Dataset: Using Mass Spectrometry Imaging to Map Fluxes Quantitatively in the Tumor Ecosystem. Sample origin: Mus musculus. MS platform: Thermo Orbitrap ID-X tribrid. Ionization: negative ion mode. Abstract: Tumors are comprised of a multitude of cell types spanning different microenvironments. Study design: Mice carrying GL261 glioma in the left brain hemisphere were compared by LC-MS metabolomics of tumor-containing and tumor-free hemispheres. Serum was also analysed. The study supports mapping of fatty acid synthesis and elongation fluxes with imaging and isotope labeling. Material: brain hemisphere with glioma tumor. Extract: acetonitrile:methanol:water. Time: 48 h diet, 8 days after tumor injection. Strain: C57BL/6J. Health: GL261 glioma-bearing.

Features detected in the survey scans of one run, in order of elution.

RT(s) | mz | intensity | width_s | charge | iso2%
227 | 354.960 | 2.1e3 | 25 | - | -
227 | 275.935 | 2.0e3 | 32 | - | -
227 | 89.941 | 2.0e3 | 30 | - | -
227 | 118.927 | 1.8e3 | 25 | - | -
227 | 415.876 | 1.7e3 | 25 | - | -
229 | 95.980 | 3.3e4 | 11 | - | -
229 | 283.264 | 2.8e4 | 169 | - | -
229 | 156.006 | 1.2e4 | 8 | - | -
229 | 145.014 | 9.5e3 | 40 | - | -
229 | 190.036 | 8.5e3 | 34 | 1 | -
229 | 130.087 | 5.9e3 | 57 | - | -
229 | 96.970 | 4.2e3 | 28 | - | -
229 | 718.694 | 4.1e3 | 13 | - | -
229 | 155.046 | 4.1e3 | 19 | - | -
229 | 383.047 | 3.0e3 | 21 | - | -
229 | 192.911 | 2.8e3 | 17 | - | -
229 | 111.020 | 2.4e3 | 100 | - | -
230 | 152.029 | 1.7e4 | 8 | - | -
230 | 154.036 | 9.4e3 | 6 | - | -
230 | 105.019 | 9.0e3 | 8 | - | -
230 | 155.039 | 6.0e3 | 11 | - | -
230 | 108.020 | 5.5e3 | 6 | - | -
230 | 345.023 | 2.3e3 | 15 | - | -
232 | 87.009 | 5.8e3 | 15 | - | -
232 | 125.899 | 4.9e3 | 11 | - | -
232 | 708.008 | 3.6e3 | 17 | - | -
232 | 715.708 | 2.4e3 | 19 | - | -
234 | 136.891 | 7.7e3 | 6 | - | -
234 | 116.072 | 5.1e3 | 11 | - | -
234 | 78.743 | 4.7e3 | 15 | - | -
234 | 78.706 | 4.2e3 | 13 | - | -
234 | 132.868 | 3.7e3 | 9 | - | -
234 | 178.051 | 2.6e3 | 13 | - | -
234 | 717.044 | 2.5e3 | 8 | 3 | -
234 | 78.780 | 1.7e3 | 13 | - | -
236 | 709.349 | 2.8e4 | 19 | - | -
236 | 717.694 | 1.3e4 | 11 | 3 | -
236 | 178.072 | 1.3e4 | 7 | - | -
236 | 135.895 | 8.7e3 | 7 | - | -
236 | 142.998 | 6.5e3 | 15 | - | -
236 | 214.022 | 2.9e3 | 18 | - | -
236 | 78.781 | 2.8e3 | 15 | - | -
236 | 78.743 | 2.6e3 | 15 | - | -
236 | 710.016 | 2.5e3 | 21 | - | -
236 | 78.706 | 2.4e3 | 15 | - | -
236 | 716.373 | 2.4e3 | 19 | - | -
236 | 624.791 | 2.3e3 | 9 | 2 | -
236 | 720.051 | 2.2e3 | 7 | 3 | -
236 | 833.727 | 1.8e3 | 13 | - | -
238 | 103.039 | 3.4e4 | 18 | - | -
238 | 156.006 | 1.6e4 | 9 | - | -
238 | 108.020 | 1.3e4 | 13 | - | -
238 | 155.039 | 1.2e4 | 13 | - | -
238 | 88.040 | 6.9e3 | 36 | - | -
238 | 102.020 | 5.5e3 | 19 | - | -
238 | 156.043 | 4.3e3 | 13 | - | -
238 | 707.674 | 3.8e3 | 15 | 3 | -
238 | 152.023 | 2.8e3 | 11 | - | -
238 | 714.371 | 2.7e3 | 11 | 3 | -
238 | 722.690 | 2.7e3 | 15 | 3 | -
238 | 109.024 | 2.5e3 | 15 | - | -
238 | 152.994 | 2.4e3 | 20 | - | -
238 | 631.796 | 2.0e3 | 15 | - | -
238 | 255.229 | 2.0e3 | 14 | - | -
238 | 144.975 | 1.9e3 | 45 | - | -
240 | 178.072 | 2.0e4 | 11 | 1 | -
240 | 108.029 | 3.5e3 | 24 | - | -
240 | 342.567 | 3.4e3 | 7 | - | -
240 | 98.967 | 3.3e3 | 7 | - | -
240 | 686.144 | 2.2e3 | 9 | - | -
242 | 134.893 | 1.4e4 | 16 | - | -
242 | 116.072 | 7.7e3 | 13 | - | -
242 | 160.098 | 3.0e3 | 11 | - | -
242 | 714.016 | 1.8e3 | 13 | - | -
243 | 135.031 | 2.0e4 | 7 | - | -
243 | 103.039 | 7.6e3 | 14 | - | -
243 | 114.936 | 7.3e3 | 88 | - | -
243 | 718.030 | 4.6e3 | 12 | - | -
243 | 134.074 | 3.2e3 | 16 | - | -
243 | 162.077 | 2.7e3 | 15 | - | -
243 | 144.103 | 1.8e3 | 14 | - | -
243 | 202.108 | 1.7e3 | 20 | - | -
245 | 709.020 | 2.1e4 | 12 | - | -
245 | 142.998 | 1.7e4 | 9 | - | -
245 | 160.125 | 5.0e3 | 16 | - | -
245 | 158.118 | 4.2e3 | 11 | - | -
245 | 152.048 | 4.1e3 | 13 | - | -
245 | 136.862 | 2.8e3 | 27 | - | -
245 | 508.173 | 2.5e3 | 9 | - | -
245 | 116.035 | 2.0e3 | 64 | - | -
245 | 154.045 | 1.9e3 | 7 | - | -
247 | 152.996 | 3.8e4 | 24 | 1 | -
247 | 99.009 | 3.1e4 | 13 | - | -
247 | 226.993 | 3.1e4 | 18 | - | -
247 | 156.006 | 2.5e4 | 11 | - | -
247 | 105.019 | 1.3e4 | 18 | - | -
247 | 98.967 | 1.0e4 | 9 | - | -
247 | 87.009 | 9.8e3 | 20 | - | -
247 | 132.900 | 9.5e3 | 11 | - | -
247 | 173.496 | 9.4e3 | 18 | - | -
247 | 273.086 | 8.4e3 | 9 | - | -
247 | 226.991 | 7.6e3 | 29 | - | -
247 | 270.080 | 7.5e3 | 12 | - | -
247 | 137.038 | 6.4e3 | 16 | - | -
247 | 226.989 | 4.7e3 | 23 | - | -
247 | 625.293 | 3.9e3 | 14 | - | -
247 | 93.019 | 3.9e3 | 16 | - | -
247 | 545.186 | 3.4e3 | 9 | - | -
247 | 289.055 | 3.3e3 | 11 | - | -
247 | 162.982 | 3.2e3 | 31 | - | -
247 | 539.169 | 2.8e3 | 7 | - | -
247 | 188.093 | 2.7e3 | 16 | - | -
247 | 115.040 | 2.7e3 | 11 | - | -
247 | 350.109 | 2.6e3 | 15 | - | -
247 | 148.015 | 2.6e3 | 9 | - | -
247 | 217.003 | 2.5e3 | 20 | - | -
247 | 204.115 | 2.4e3 | 16 | - | -
247 | 117.056 | 2.4e3 | 33 | - | -
247 | 125.064 | 2.1e3 | 11 | - | -
247 | 113.036 | 1.9e3 | 27 | - | -
247 | 124.988 | 1.8e3 | 14 | - | -
247 | 477.213 | 1.7e3 | 7 | - | -
249 | 78.959 | 2.9e4 | 27 | - | -
249 | 208.935 | 2.0e4 | 9 | - | -
249 | 139.043 | 1.4e4 | 9 | - | -
249 | 75.962 | 1.3e4 | 20 | - | -
249 | 125.900 | 1.2e4 | 20 | - | -
249 | 128.035 | 1.1e4 | 20 | - | -
249 | 77.970 | 8.0e3 | 23 | - | -
249 | 306.060 | 7.8e3 | 11 | - | -
249 | 540.174 | 7.6e3 | 11 | 1 | 52
249 | 571.131 | 6.7e3 | 9 | - | -
249 | 88.040 | 5.2e3 | 11 | - | -
249 | 311.077 | 5.2e3 | 14 | - | -
249 | 614.788 | 5.1e3 | 11 | - | -
249 | 102.020 | 5.1e3 | 9 | - | -
249 | 535.155 | 5.1e3 | 11 | 1 | 45
249 | 311.067 | 5.0e3 | 11 | - | -
249 | 165.040 | 4.0e3 | 18 | - | -
249 | 614.532 | 3.8e3 | 9 | - | -
249 | 581.166 | 3.6e3 | 12 | - | -
249 | 543.182 | 3.4e3 | 9 | - | -
249 | 116.025 | 3.3e3 | 50 | - | -
249 | 87.003 | 3.2e3 | 48 | - | -
249 | 309.061 | 3.2e3 | 12 | - | -
249 | 325.032 | 3.1e3 | 14 | - | -
249 | 242.044 | 3.0e3 | 9 | - | -
249 | 208.982 | 2.8e3 | 23 | - | -
249 | 625.040 | 2.8e3 | 27 | - | -
249 | 544.183 | 2.8e3 | 9 | - | -
249 | 178.064 | 2.8e3 | 7 | - | -
249 | 621.293 | 2.7e3 | 29 | 2 | -
249 | 312.080 | 2.5e3 | 9 | - | -
249 | 153.868 | 2.4e3 | 20 | - | -
249 | 330.049 | 2.4e3 | 11 | - | -
249 | 621.541 | 2.2e3 | 12 | - | -
249 | 546.193 | 2.1e3 | 7 | - | -
249 | 175.063 | 1.8e3 | 11 | - | -
249 | 138.020 | 1.8e3 | 65 | - | -
251 | 267.067 | 2.4e4 | 12 | - | -
251 | 272.084 | 1.3e4 | 14 | - | -
251 | 92.025 | 1.0e4 | 16 | - | -
251 | 307.063 | 9.1e3 | 14 | - | -
251 | 273.087 | 8.5e3 | 11 | - | -
251 | 267.065 | 7.8e3 | 12 | - | -
251 | 130.085 | 7.7e3 | 12 | - | -
251 | 92.928 | 7.2e3 | 9 | - | -
251 | 140.986 | 7.0e3 | 69 | - | -
251 | 576.149 | 7.0e3 | 12 | - | -
251 | 127.897 | 6.2e3 | 42 | - | -
251 | 167.837 | 5.2e3 | 18 | - | -
251 | 577.150 | 5.1e3 | 11 | 1 | -
251 | 615.037 | 5.0e3 | 12 | - | -
251 | 96.985 | 4.4e3 | 50 | - | -
251 | 227.016 | 3.9e3 | 18 | - | -
251 | 819.722 | 3.6e3 | 14 | 3 | -
251 | 271.081 | 3.5e3 | 11 | - | -
251 | 237.025 | 3.5e3 | 16 | - | -
251 | 578.156 | 3.4e3 | 7 | - | -
251 | 312.071 | 3.3e3 | 12 | - | -
251 | 275.094 | 3.2e3 | 9 | - | -
251 | 233.012 | 3.0e3 | 20 | - | -
251 | 579.160 | 2.8e3 | 9 | 1 | 105
251 | 138.890 | 2.7e3 | 20 | - | -
251 | 582.163 | 2.4e3 | 9 | - | -
251 | 574.143 | 2.0e3 | 9 | - | -
251 | 133.052 | 1.9e3 | 18 | - | -
251 | 245.053 | 1.8e3 | 11 | - | -
251 | 68.023 | 1.8e3 | 12 | - | -
252 | 123.902 | 3.4e4 | 31 | - | -
252 | 126.905 | 2.7e4 | 62 | - | -
252 | 135.895 | 2.6e4 | 22 | 1 | 24
252 | 197.808 | 1.4e4 | 16 | - | -
252 | 132.900 | 9.7e3 | 13 | - | -
252 | 125.899 | 9.2e3 | 27 | - | -
252 | 176.067 | 8.0e3 | 9 | - | -
252 | 215.006 | 7.0e3 | 22 | - | -
252 | 175.063 | 6.7e3 | 7 | - | -
252 | 614.288 | 6.7e3 | 13 | 2 | -
252 | 155.002 | 6.5e3 | 33 | - | -
